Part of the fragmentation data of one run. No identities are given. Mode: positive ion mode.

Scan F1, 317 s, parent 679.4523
m/e	rel_int [%]
120.990	2
156.951	2
302.086	3
325.148	2
329.176	2
365.981	2
386.849	2
389.232	2
421.402	2
431.256	2
439.462	2
459.897	2
484.481	2
489.541	2
491.110	2
507.198	3
508.287	2
514.016	2
529.206	2
548.700	2
576.861	2
612.068	2
622.388	3
630.133	2
649.357	2
670.560	3
677.530	2
679.461	100

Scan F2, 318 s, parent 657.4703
m/e	rel_int [%]
101.092	45
117.091	100
135.002	41
156.946	34
157.115	8
175.137	45
236.911	51
251.194	36
272.918	48
302.138	24
336.880	32
345.737	22
367.214	37
393.308	29
407.842	24
409.153	27
422.669	11
437.186	43
437.220	32
438.190	26
443.066	29
481.983	45
536.700	38
613.817	35

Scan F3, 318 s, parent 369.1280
m/e	rel_int [%]
95.082	12
138.097	13
141.048	11
143.086	11
212.213	11
222.961	13
236.881	4
236.961	6
253.024	7
262.995	8
268.264	100
269.270	12
269.278	22
309.167	11
354.339	8

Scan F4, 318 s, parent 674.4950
m/e	rel_int [%]
128.954	40
136.074	61
175.127	64
226.949	46
234.178	47
284.151	90
314.082	62
315.102	56
324.821	62
334.928	44
372.942	47
385.839	46
388.224	47
401.185	50
406.970	53
412.259	46
415.263	60
422.849	62
429.270	57
437.193	78
440.213	51
444.303	49
549.045	51
563.101	44
590.831	57
605.371	46
635.429	60
671.320	100

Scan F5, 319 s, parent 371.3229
m/e	rel_int [%]
95.084	27
132.085	20
136.091	25
149.049	3
171.788	14
201.949	3
211.151	26
226.056	20
243.911	24
252.122	25
260.708	20
268.267	100
268.334	15
269.278	28
270.265	20
275.201	22
281.123	30
284.292	7
327.186	27

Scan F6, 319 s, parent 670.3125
m/e	rel_int [%]
114.092	100
132.988	54
185.030	48
245.860	74
265.152	62
275.149	69
279.088	55
291.146	60
314.915	71
315.870	43
323.997	42
334.073	58
350.852	85
357.821	49
362.213	46
365.908	42
375.133	78
375.237	69
378.231	43
400.158	63
400.887	45
437.198	66
439.204	72
474.055	55
483.068	66
514.256	66
561.322	60
652.312	58

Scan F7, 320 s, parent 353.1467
m/e	rel_int [%]
103.054	35
119.088	37
128.065	35
133.974	30
145.040	39
146.023	59
147.031	34
162.949	19
163.050	26
198.004	29
214.913	37
240.917	24
247.073	30
247.094	33
248.075	21
260.939	33
265.101	100
266.106	33
267.950	21
271.021	23
293.102	28

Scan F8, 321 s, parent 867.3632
m/e	rel_int [%]
107.048	8
158.964	6
217.004	6
340.998	6
347.902	8
348.976	7
368.237	8
372.166	9
377.894	7
408.478	9
434.030	9
435.275	8
440.945	8
453.169	100
453.873	8
454.168	48
455.172	13
456.178	8
456.808	8
457.176	8
471.273	8
475.938	7
525.121	7
549.763	8
633.800	7
700.085	8
744.085	8
822.912	8

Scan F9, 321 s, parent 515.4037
m/e	rel_int [%]
115.021	35
128.959	34
143.020	52
160.993	38
161.019	47
209.973	41
218.999	40
229.068	47
236.064	36
247.063	51
248.072	53
251.062	30
263.037	56
277.004	34
291.162	37
307.057	40
307.092	37
307.116	40
322.037	32
327.013	53
343.207	47
344.133	33
345.064	40
346.071	32
384.090	46
401.220	100
433.985	46
475.277	45

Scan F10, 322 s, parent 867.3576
m/e	rel_int [%]
158.969	3
160.168	4
211.805	3
238.040	3
289.287	3
294.835	4
295.775	4
317.995	4
337.987	3
339.900	3
355.689	3
388.997	4
390.246	4
391.273	3
431.463	3
438.795	3
443.489	3
453.170	100
454.171	23
455.169	12
455.672	3
456.168	4
476.254	4
529.889	3
596.685	3
647.649	3
727.060	4
865.515	3

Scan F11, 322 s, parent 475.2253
m/e	rel_int [%]
171.000	71
173.833	9
174.091	58
178.087	31
205.041	82
214.099	65
215.114	80
233.076	91
284.138	71
297.929	67
310.232	69
310.912	64
328.920	100
333.251	65
351.135	44
356.846	85
362.940	42
378.110	35
391.261	55
391.777	55
400.376	100
409.137	49
415.190	55
423.169	51
437.199	53
457.509	51
461.216	51

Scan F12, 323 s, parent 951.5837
m/e	rel_int [%]
120.105	20
186.187	17
281.183	17
296.149	19
330.018	26
387.044	20
411.266	17
425.863	24
437.193	100
438.196	70
439.204	45
440.184	18
451.472	17
455.213	26
529.765	14
535.884	14
536.322	17
543.128	15
589.714	19
632.082	19
672.633	16
733.384	17
795.016	23
814.648	16
888.045	19
908.043	14
911.398	16
937.077	16

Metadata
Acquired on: maXis
Material: natural product library compound MLS001162685
Method: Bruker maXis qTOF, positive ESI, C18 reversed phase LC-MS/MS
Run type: standard
Project: NIH Natural Products Library
